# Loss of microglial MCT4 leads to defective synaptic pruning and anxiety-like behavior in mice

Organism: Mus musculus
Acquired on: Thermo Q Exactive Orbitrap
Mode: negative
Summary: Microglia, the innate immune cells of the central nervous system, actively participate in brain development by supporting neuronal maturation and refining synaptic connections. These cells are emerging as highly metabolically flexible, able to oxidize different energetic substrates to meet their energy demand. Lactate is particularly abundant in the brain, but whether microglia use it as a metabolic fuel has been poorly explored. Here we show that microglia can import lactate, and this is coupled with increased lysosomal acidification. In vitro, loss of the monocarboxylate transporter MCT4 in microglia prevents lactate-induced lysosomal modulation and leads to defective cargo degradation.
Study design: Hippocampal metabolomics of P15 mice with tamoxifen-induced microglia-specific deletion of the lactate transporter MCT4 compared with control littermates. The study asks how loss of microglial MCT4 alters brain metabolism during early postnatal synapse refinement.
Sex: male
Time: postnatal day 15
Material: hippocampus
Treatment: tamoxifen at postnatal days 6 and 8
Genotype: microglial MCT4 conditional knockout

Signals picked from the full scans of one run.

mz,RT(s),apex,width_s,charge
536.067,33,2.9e4,2,-
423.982,33,2.3e4,1,-
151.525,33,2.3e4,2,-
258.072,33,2.2e4,2,-
360.048,33,2.0e4,2,-
338.988,33,1.7e4,2,-
306.056,33,1.6e4,2,-
207.014,33,9.8e4,4,-
243.027,33,6.2e4,2,-
278.528,33,5.7e4,4,-
308.956,33,4.5e4,2,-
386.033,33,3.4e4,2,-
210.028,33,3.2e4,2,-
261.038,33,2.8e4,2,-
442.016,33,2.2e4,1,-
111.018,33,6.5e4,3,-
103.002,33,5.6e4,2,-
202.949,33,5.0e4,1,-
402.037,33,5.0e4,1,-
197.894,33,4.9e4,2,-
268.983,33,4.3e4,1,-
459.031,33,4.3e4,2,-
230.990,33,3.7e4,2,-
369.021,33,3.5e4,1,-
344.916,33,3.4e4,1,-
382.100,33,2.8e4,1,-
178.883,33,2.4e4,2,-
577.058,34,9.3e4,2,-
208.961,34,8.8e4,1,-
412.882,34,8.7e4,1,-
266.967,34,7.5e4,2,-
138.979,34,7.4e4,3,-
97.972,34,5.6e4,1,-
387.009,34,5.5e4,2,-
466.997,34,5.4e4,3,-
154.974,34,3.8e4,5,-
178.939,34,3.6e4,1,-
80.962,34,3.3e4,3,-
257.006,34,3.3e4,3,-
670.091,34,3.2e4,3,-
158.938,34,3.0e4,5,-
219.061,34,2.4e4,2,-
302.044,34,2.3e4,5,-
241.011,34,9.5e4,3,-
196.950,34,9.4e4,2,-
275.124,34,8.4e4,2,-
288.083,34,8.0e4,3,-
671.074,34,7.6e4,2,-
251.988,34,6.7e4,2,-
258.038,34,6.5e4,2,-
564.974,34,5.8e4,1,-
363.981,34,5.2e4,1,-
199.000,34,5.0e4,3,-
339.069,34,4.6e4,5,-
96.973,34,4.5e4,3,-
709.118,34,4.5e4,4,-
379.946,34,4.3e4,1,-
290.099,34,3.5e4,2,-
96.995,34,3.3e4,1,-
213.016,34,2.7e4,2,-
592.069,34,1.7e4,1,-
189.051,34,9.6e4,2,-
152.001,34,8.9e4,2,-
248.968,34,7.6e4,2,-
560.139,34,7.5e4,2,-
274.104,34,7.5e4,2,-
331.071,34,7.1e4,2,-
224.924,34,6.6e4,2,-
315.081,34,6.3e4,1,-
226.995,34,5.6e4,3,-
429.021,34,5.0e4,2,-
183.969,34,4.9e4,2,-
233.077,34,4.6e4,2,-
245.970,34,4.6e4,3,-
198.917,34,4.5e4,2,-
363.034,34,4.5e4,3,-
301.065,34,4.4e4,3,-
261.986,34,4.1e4,2,-
282.084,34,3.8e4,2,-
628.081,34,3.7e4,1,-
171.040,34,3.7e4,2,-
470.080,34,3.2e4,1,-
418.032,34,2.6e4,2,-
279.566,35,9.7e4,2,-
530.105,35,9.6e4,2,-
152.994,35,9.2e4,2,-
126.986,35,8.3e4,1,-
253.050,35,8.2e4,2,-
502.029,35,8.1e4,2,-
105.018,35,8.1e4,2,-
321.087,35,7.8e4,1,-
425.080,35,7.7e4,3,-
98.965,35,7.6e4,3,-
290.088,35,7.5e4,2,-
378.012,35,7.5e4,2,-
203.066,35,7.5e4,2,-
238.939,35,7.4e4,2,-
333.049,35,7.2e4,2,-
279.083,35,6.8e4,1,-
138.889,35,6.7e4,2,-
475.988,35,6.4e4,2,-
433.941,35,6.1e4,1,-
155.864,35,5.8e4,1,-
260.088,35,5.6e4,2,-
185.011,35,5.4e4,1,-
112.953,35,5.3e4,2,-
231.098,35,5.3e4,2,-
193.034,35,4.6e4,2,-
223.926,35,4.5e4,4,-
229.082,35,4.3e4,2,-
129.031,35,4.3e4,2,-
95.951,35,4.1e4,1,-
206.001,35,4.0e4,2,-
503.069,35,3.5e4,1,-
456.065,35,3.2e4,1,-
158.892,35,3.1e4,7,-
247.013,35,2.3e4,4,-
189.039,35,9.7e4,1,-
116.034,35,5.2e4,3,-
153.867,35,5.0e4,2,-
429.057,35,4.5e4,2,-
379.007,35,4.4e4,2,-
752.098,35,4.2e4,1,-
145.013,35,3.7e4,6,-
142.997,35,9.9e4,2,-
134.045,35,9.2e4,2,-
142.015,35,8.5e4,3,-
335.079,35,8.4e4,1,-
479.092,35,8.3e4,2,-
421.054,35,8.1e4,2,-
529.121,35,7.7e4,2,-
182.058,35,7.6e4,4,-
287.052,35,7.6e4,2,-
489.142,35,7.6e4,2,-
587.119,35,7.3e4,2,-
542.008,35,6.8e4,1,-
122.984,35,6.6e4,3,-
309.047,35,5.3e4,4,-
114.933,35,5.1e4,2,-
426.035,35,4.6e4,3,-
751.115,35,4.6e4,1,-
177.984,35,4.4e4,2,-
159.964,35,4.4e4,2,-
152.533,35,4.3e4,3,-
432.074,35,4.3e4,2,-
627.098,35,4.2e4,2,-
331.045,35,3.8e4,3,-
345.023,35,3.7e4,3,-
154.026,35,3.7e4,2,-
76.519,35,3.7e4,2,-
545.071,35,3.5e4,2,-
536.094,35,2.9e4,2,-
337.082,35,2.9e4,3,-
352.082,35,2.8e4,1,-
225.922,35,2.1e4,2,-
189.988,35,2.1e4,2,-
217.082,35,2.0e4,2,-
630.161,36,3.5e4,2,-
466.013,36,2.6e4,2,-
110.974,36,2.4e4,2,-
613.160,36,6.7e4,2,-
406.001,36,2.9e4,2,-
288.120,36,2.4e4,2,-
133.990,36,8.0e4,2,-
219.969,36,4.8e4,4,-
469.076,36,3.1e4,2,-
92.926,36,3.0e4,3,-
143.045,36,2.5e4,2,-
230.043,36,2.3e4,3,-
361.996,36,2.2e4,3,-
192.957,36,2.2e4,3,-
196.842,36,2.0e4,1,-
156.000,36,9.5e3,3,-
100.998,37,9.9e4,1,-
197.969,37,6.1e4,3,-
239.936,37,4.5e4,2,-
303.012,37,2.5e4,3,-
156.924,37,2.4e4,2,-
286.060,37,2.0e4,2,-
464.096,37,1.7e4,2,-
285.927,37,1.6e4,1,-
169.061,37,1.5e4,2,-
90.018,37,1.1e4,2,-
247.970,37,8.9e4,3,-
259.970,37,6.2e4,4,-
154.927,37,6.2e4,3,-
137.034,37,4.4e4,3,-
244.013,37,3.6e4,2,-
249.966,37,3.5e4,4,-
217.988,37,2.4e4,2,-
199.967,37,2.1e4,2,-
347.102,37,1.9e4,2,-
298.001,37,1.6e4,2,-
255.232,37,1.3e4,2,-
160.976,37,1.0e5,2,-
286.980,37,9.9e4,3,-
127.000,37,7.3e4,3,-
152.926,37,5.3e4,2,-
236.971,37,4.9e4,2,-
537.050,37,4.3e4,2,-
244.059,37,4.2e4,2,-
202.002,37,4.1e4,2,-
194.937,37,4.0e4,2,-
154.011,37,4.0e4,2,-
496.087,37,3.6e4,2,-
229.998,37,3.4e4,2,-
330.023,37,2.9e4,2,-
254.958,37,2.8e4,2,-
95.979,37,2.6e4,2,-
170.892,37,2.6e4,2,-
174.954,37,2.5e4,2,-
161.893,37,2.3e4,3,-
201.024,37,2.3e4,2,-
171.138,37,2.3e4,2,-
281.969,37,2.2e4,2,-
146.960,37,2.2e4,2,-
101.034,37,2.2e4,7,-
164.956,37,2.1e4,2,-
161.992,37,1.8e4,2,-
180.921,37,1.8e4,2,-
260.125,37,1.6e4,2,-
152.045,37,1.2e4,2,-
115.039,38,9.7e4,2,-
132.980,38,8.5e4,2,-
99.005,38,4.4e4,2,-
177.967,38,3.2e4,2,-
139.050,38,1.4e4,3,-
266.088,38,5.3e4,2,-
155.045,38,4.6e4,3,-
221.029,38,8.2e4,2,-
265.026,38,7.9e4,2,-
339.062,38,7.4e4,2,-
217.029,38,5.7e4,1,-
433.038,38,4.6e4,1,-
177.039,38,3.9e4,2,-
396.018,38,3.5e4,1,-
159.029,38,3.4e4,2,-
359.119,38,2.9e4,2,-
286.080,38,1.5e4,3,-
284.098,39,1.0e5,2,-
146.058,39,1.0e5,2,-
515.055,39,9.7e4,1,-
282.119,39,9.2e4,2,-
223.932,39,9.2e4,2,-
640.070,39,8.7e4,1,-
113.034,39,8.1e4,6,-
81.951,39,7.3e4,2,-
432.087,39,6.8e4,2,-
72.007,39,6.7e4,6,-
536.997,39,6.3e4,1,-
118.925,39,6.3e4,1,-
121.990,39,5.9e4,2,-
429.956,39,5.7e4,2,-
292.058,39,5.3e4,2,-
281.996,39,4.8e4,2,-
254.088,39,4.7e4,2,-
268.103,39,4.3e4,1,-
141.018,39,3.8e4,1,-
254.033,39,3.7e4,3,-
205.921,39,2.9e4,2,-
307.114,39,2.9e4,2,-
280.103,39,2.2e4,3,-
459.139,39,2.2e4,1,-
250.020,39,7.8e4,2,-
302.101,39,6.9e4,2,-
91.029,39,6.7e4,6,-
243.038,39,5.8e4,2,-
430.954,39,5.7e4,1,-
93.971,39,5.6e4,2,-
128.006,39,5.4e4,2,-
272.999,39,4.9e4,2,-
150.021,39,4.0e4,1,-
84.027,39,2.3e4,6,-
99.044,39,2.0e4,4,-
98.034,39,1.7e4,7,-
146.081,39,8.1e4,1,-
285.112,39,5.6e4,2,-
80.963,39,4.9e4,2,-
108.019,39,3.2e4,6,-
80.955,39,1.5e4,2,-
892.259,40,5.7e4,1,-
220.118,40,5.6e4,1,-
298.113,40,5.0e4,3,-
387.164,40,4.3e4,2,-
418.038,40,3.5e4,2,-
609.137,40,3.2e4,3,-
100.002,40,2.6e4,7,-
276.131,40,9.9e4,2,-
189.087,40,9.1e4,1,-
904.369,40,8.0e4,1,-
166.028,40,8.0e4,1,-
466.123,40,7.5e4,2,-
523.269,40,7.0e4,1,-
407.200,40,5.4e4,1,-
149.044,40,5.2e4,2,-
359.108,40,4.9e4,2,-
291.167,40,4.7e4,1,-
527.164,40,3.1e4,2,-
96.008,40,1.8e4,2,-
533.142,40,1.8e4,1,-
359.098,40,1.4e4,2,-
228.038,40,9.9e4,2,-
137.034,40,7.5e4,1,-
484.122,40,6.8e4,2,-
341.108,40,4.3e4,2,-
288.051,40,4.2e4,3,-
424.093,40,4.0e4,2,-
212.064,40,3.8e4,2,-
402.150,40,3.0e4,1,-
131.034,40,3.0e4,1,-
355.002,40,1.9e4,2,-
73.015,40,1.3e4,3,-
539.197,40,1.2e4,1,-
247.000,41,2.2e4,1,-
353.044,41,1.8e4,1,-
133.032,41,1.5e4,4,-
165.039,41,7.7e4,5,-
222.097,41,4.7e4,1,-
209.066,41,3.8e4,2,-
293.023,41,3.5e4,2,-
228.030,41,2.7e4,4,-
198.049,41,2.2e4,4,-
214.014,41,1.8e4,4,-
293.063,41,1.1e4,4,-
298.023,42,8.2e4,2,-
334.045,42,7.1e4,2,-
578.173,42,4.8e4,1,-
168.077,42,3.0e4,2,-
348.060,42,2.8e4,2,-
169.016,42,2.5e4,1,-
336.105,42,2.2e4,2,-
253.092,42,1.7e4,2,-
158.892,42,1.5e4,4,-
217.107,42,1.4e4,2,-
426.021,42,1.3e4,5,-
303.083,42,1.0e5,2,-
208.985,42,9.7e4,3,-
254.015,42,9.5e4,4,-
251.040,42,9.4e4,2,-
115.002,42,9.3e4,2,-
124.987,42,8.6e4,2,-
131.070,42,8.5e4,1,-
282.084,42,8.5e4,2,-
175.024,42,8.3e4,1,-
289.067,42,7.1e4,2,-
319.078,42,6.8e4,1,-
417.078,42,6.6e4,1,-
332.038,42,6.5e4,2,-
177.039,42,6.5e4,3,-
374.131,42,6.3e4,2,-
223.045,42,6.1e4,2,-
128.070,42,6.1e4,2,-
136.027,42,5.8e4,2,-
157.086,42,4.7e4,2,-
68.997,42,4.1e4,2,-
338.073,42,3.6e4,2,-
187.108,42,3.2e4,3,-
341.039,42,3.1e4,2,-
268.070,42,3.0e4,2,-
391.032,42,2.8e4,1,-
67.017,42,2.7e4,2,-
245.077,42,2.4e4,2,-
308.955,42,2.3e4,3,-
408.092,42,2.3e4,2,-
420.125,42,2.1e4,2,-
153.029,42,2.0e4,2,-
308.098,42,1.9e4,3,-
181.011,42,1.7e4,3,-
163.024,42,1.6e4,3,-
163.039,42,1.5e4,2,-
187.096,42,1.1e4,4,-
132.922,42,1.0e4,4,-
122.023,42,9.3e3,5,-
130.943,42,4.0e4,4,-
279.039,42,2.3e4,2,-
303.012,42,1.7e4,3,-
414.069,42,1.7e4,2,-
303.050,42,1.6e4,2,-
289.055,42,1.4e4,3,-
119.049,42,1.4e4,2,-
202.048,42,1.3e4,4,-
538.082,42,1.2e4,2,-
181.965,42,1.1e4,4,-
241.011,43,9.3e4,3,-
134.046,43,7.1e4,3,-
326.060,43,4.5e4,2,-
320.005,43,3.5e4,2,-
157.011,43,2.8e4,6,-
210.982,43,2.6e4,2,-
94.028,43,1.3e4,5,-
320.062,43,1.0e4,3,-
158.938,43,9.9e3,3,-
199.169,43,9.5e3,3,-
161.099,43,9.5e4,5,1
136.890,43,7.3e4,3,-
186.019,43,5.3e4,2,-
243.966,43,4.2e4,4,-
237.988,43,3.5e4,3,-
194.945,43,3.0e4,3,-
197.974,43,2.9e4,4,-
